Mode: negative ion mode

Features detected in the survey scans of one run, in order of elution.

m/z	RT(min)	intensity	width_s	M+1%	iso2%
300.788	13.32	1.7e1	5	-	-
531.700	13.32	1.3e1	17	-	-
237.864	13.32	7.7e0	8	-	-
136.887	13.33	1.1e1	27	-	-
568.699	13.33	8.1e0	11	-	-
834.484	13.37	1.7e1	15	-	-
190.882	13.37	1.1e1	6	-	-
134.886	13.37	1.1e1	6	-	-
198.888	13.38	1.6e1	8	-	-
490.772	13.38	1.4e1	14	-	-
206.867	13.40	1.3e1	8	-	-
310.168	13.40	1.3e1	6	-	-
117.923	13.42	2.7e1	21	-	-
833.510	13.42	2.3e1	11	-	-
178.869	13.42	1.5e1	6	-	-
340.843	13.43	2.5e1	14	-	-
240.855	13.43	2.0e1	14	-	-
238.856	13.43	1.5e1	10	-	-
184.891	13.43	1.1e1	18	-	-
114.930	13.43	1.1e1	33	-	-
316.848	13.43	1.1e1	6	-	-
381.221	13.43	7.1e0	7	-	-
344.840	13.45	2.5e1	10	-	-
126.900	13.47	7.8e0	6	-	-
483.717	13.47	7.1e0	11	-	-
311.151	13.49	1.8e1	10	-	-
101.927	13.49	1.2e1	12	-	-
178.846	13.49	1.1e1	11	-	-
342.838	13.50	2.3e1	13	-	-
242.894	13.52	1.9e1	7	-	-
296.795	13.52	9.1e0	12	-	-
187.878	13.52	6.1e0	6	-	-
192.924	13.52	5.1e0	7	-	-
143.891	13.54	1.4e1	8	-	-
140.898	13.54	1.1e1	10	-	-
127.924	13.54	1.0e1	13	-	-
788.586	13.54	7.1e0	5	-	-
485.270	13.55	2.7e1	15	-	-
270.858	13.55	1.8e1	9	-	-
204.883	13.55	1.5e1	8	-	-
114.932	13.55	9.6e0	8	-	-
192.882	13.55	8.6e0	5	-	-
174.891	13.57	1.7e1	7	-	-
298.792	13.57	1.1e1	6	-	-
145.889	13.57	7.1e0	5	-	-
202.885	13.59	3.9e1	46	-	-
182.928	13.59	1.3e1	9	-	-
178.841	13.59	9.1e0	10	-	-
199.834	13.59	7.1e0	6	-	-
161.888	13.60	3.5e1	18	-	-
180.935	13.60	1.4e1	22	-	-
208.857	13.60	9.1e0	6	-	-
146.896	13.62	2.5e1	14	-	-
429.795	13.62	1.5e1	7	-	-
243.848	13.62	1.4e1	9	-	-
486.261	13.62	1.1e1	13	-	-
293.165	13.62	7.1e0	8	-	-
478.708	13.62	5.1e0	7	-	-
260.823	13.64	1.2e1	11	-	-
166.879	13.64	1.1e1	12	-	-
118.892	13.64	9.8e0	12	-	-
144.882	13.66	2.6e1	6	-	-
181.889	13.66	6.1e0	9	-	-
206.867	13.67	1.2e1	14	-	-
304.773	13.67	1.2e1	6	-	-
538.694	13.67	6.0e0	5	-	-
161.885	13.69	2.9e1	8	-	-
201.885	13.69	2.7e1	19	-	-
342.846	13.69	2.5e1	15	-	-
145.893	13.69	1.3e1	14	-	-
160.933	13.69	1.1e1	6	-	-
316.857	13.69	9.1e0	20	-	-
124.961	13.69	7.1e0	18	-	-
137.003	13.71	1.9e1	9	-	-
348.824	13.71	9.1e0	6	-	-
136.889	13.72	1.6e1	8	-	-
182.925	13.72	8.1e0	13	-	-
786.645	13.72	5.1e0	8	-	-
242.890	13.74	1.9e1	8	-	-
322.741	13.74	1.2e1	12	-	-
636.693	13.74	1.0e1	7	-	-
199.845	13.74	1.0e1	5	-	-
344.836	13.76	2.8e1	11	-	-
833.492	13.76	2.6e1	17	-	-
270.862	13.76	1.5e1	6	-	-
148.910	13.76	7.1e0	7	-	-
143.893	13.77	1.5e1	16	-	-
142.885	13.77	1.4e1	8	-	-
189.843	13.77	9.1e0	7	-	-
264.898	13.77	8.1e0	16	-	-
192.919	13.77	5.1e0	12	-	-
101.961	13.79	2.1e1	16	-	-
142.891	13.79	1.2e1	9	-	-
593.142	13.81	1.1e1	12	-	-
594.643	13.81	1.1e1	10	-	-
220.819	13.81	8.2e0	9	-	-
117.923	13.84	2.4e1	33	-	-
134.888	13.84	1.8e1	10	-	-
342.843	13.86	2.0e1	17	-	-
158.932	13.86	1.2e1	4	-	-
101.928	13.88	1.1e1	12	-	-
104.927	13.88	1.1e1	21	-	-
181.886	13.88	1.0e1	7	-	-
127.923	13.88	8.1e0	8	-	-
202.886	13.89	3.6e1	21	-	-
123.967	13.89	8.1e0	18	-	-
534.656	13.89	6.1e0	9	-	-
144.890	13.91	2.1e1	6	-	-
126.901	13.91	1.0e1	13	-	-
146.892	13.93	2.1e1	21	-	-
485.269	13.94	2.1e1	14	-	-
533.687	13.94	8.5e0	6	-	-
562.697	13.94	8.2e0	8	-	-
145.967	13.94	5.8e0	5	-	-
260.809	13.96	1.3e1	10	-	-
241.848	13.96	1.0e1	11	-	-
125.925	13.96	7.1e0	28	-	-
309.159	13.96	7.1e0	11	-	-
340.856	13.98	2.1e1	8	-	-
640.703	13.98	7.1e0	8	-	-
300.811	14.00	1.0e1	8	-	-
237.867	14.00	7.6e0	9	-	-
186.894	14.00	5.6e0	6	-	-
158.888	14.01	3.1e1	34	-	-
487.718	14.01	6.1e0	11	-	-
160.927	14.03	2.1e1	4	-	-
925.195	14.03	8.1e0	20	-	-
238.869	14.05	8.5e0	7	-	-
590.616	14.05	6.1e0	14	-	-
201.885	14.06	2.7e1	41	-	-
146.923	14.06	1.2e1	13	-	-
114.931	14.06	6.1e0	6	-	-
174.857	14.08	3.4e1	12	-	-
262.805	14.08	1.6e1	11	-	-
142.889	14.08	1.5e1	11	-	-
296.780	14.08	1.1e1	8	-	-
180.937	14.10	1.8e1	27	-	-
113.924	14.10	1.0e1	15	-	-
490.781	14.10	1.0e1	6	-	-
136.886	14.11	1.6e1	9	-	-
145.892	14.11	1.2e1	14	-	-
192.922	14.11	8.1e0	8	-	-
158.930	14.13	1.1e1	9	-	-
418.786	14.13	9.0e0	10	-	-
234.867	14.13	5.1e0	9	-	-
112.980	14.15	2.4e1	21	-	-
713.167	14.15	2.0e1	9	-	-
134.889	14.17	1.9e1	12	-	-
160.926	14.17	1.7e1	10	-	-
146.917	14.17	1.2e1	11	-	-
167.970	14.17	1.0e1	9	-	-
833.475	14.18	2.6e1	9	-	-
176.857	14.18	2.0e1	11	-	-
118.921	14.18	2.0e1	24	-	-
346.820	14.18	1.3e1	7	-	-
199.843	14.18	1.1e1	12	-	-
208.856	14.18	5.1e0	8	-	-
243.852	14.20	1.1e1	10	-	-
174.889	14.22	1.8e1	7	-	-
241.855	14.22	1.0e1	18	-	-
198.891	14.25	2.4e1	14	-	-
101.963	14.27	1.8e1	11	-	-
146.922	14.27	1.2e1	12	-	-
353.199	14.27	6.1e0	5	-	-
340.839	14.28	1.9e1	15	-	-
834.503	14.28	1.8e1	20	-	-
118.917	14.28	1.6e1	4	-	-
713.155	14.28	1.5e1	15	-	-
101.928	14.28	1.5e1	14	-	-
429.782	14.28	1.0e1	10	-	-
134.887	14.30	1.4e1	10	-	-
167.965	14.32	1.3e1	13	-	-
102.961	14.34	1.9e1	23	-	-
144.920	14.34	1.6e1	7	-	-
143.890	14.34	1.3e1	11	-	-
118.922	14.35	1.8e1	6	-	-
182.927	14.35	1.1e1	8	-	-
457.775	14.35	8.1e0	10	-	-
208.862	14.35	6.3e0	6	-	-
202.885	14.37	2.6e1	9	-	-
161.889	14.37	2.3e1	8	-	-
146.892	14.37	2.0e1	9	-	-
531.698	14.37	8.8e0	6	-	-
485.275	14.39	2.2e1	11	-	-
485.266	14.40	2.1e1	7	-	-
145.967	14.40	1.1e1	13	-	-
113.925	14.40	1.0e1	12	-	-
239.860	14.40	9.1e0	7	-	-
329.117	14.42	1.5e1	8	-	-
216.838	14.42	6.1e0	9	-	-
270.856	14.44	1.2e1	7	-	-
163.882	14.44	6.1e0	5	-	-
344.843	14.45	2.1e1	9	-	-
198.892	14.47	2.7e1	8	-	-
126.896	14.47	7.9e0	10	-	-
117.923	14.49	2.6e1	19	-	-
144.883	14.49	2.2e1	12	-	-
246.850	14.49	1.8e1	9	-	-
344.838	14.49	1.4e1	15	-	-
186.883	14.49	8.1e0	5	-	-
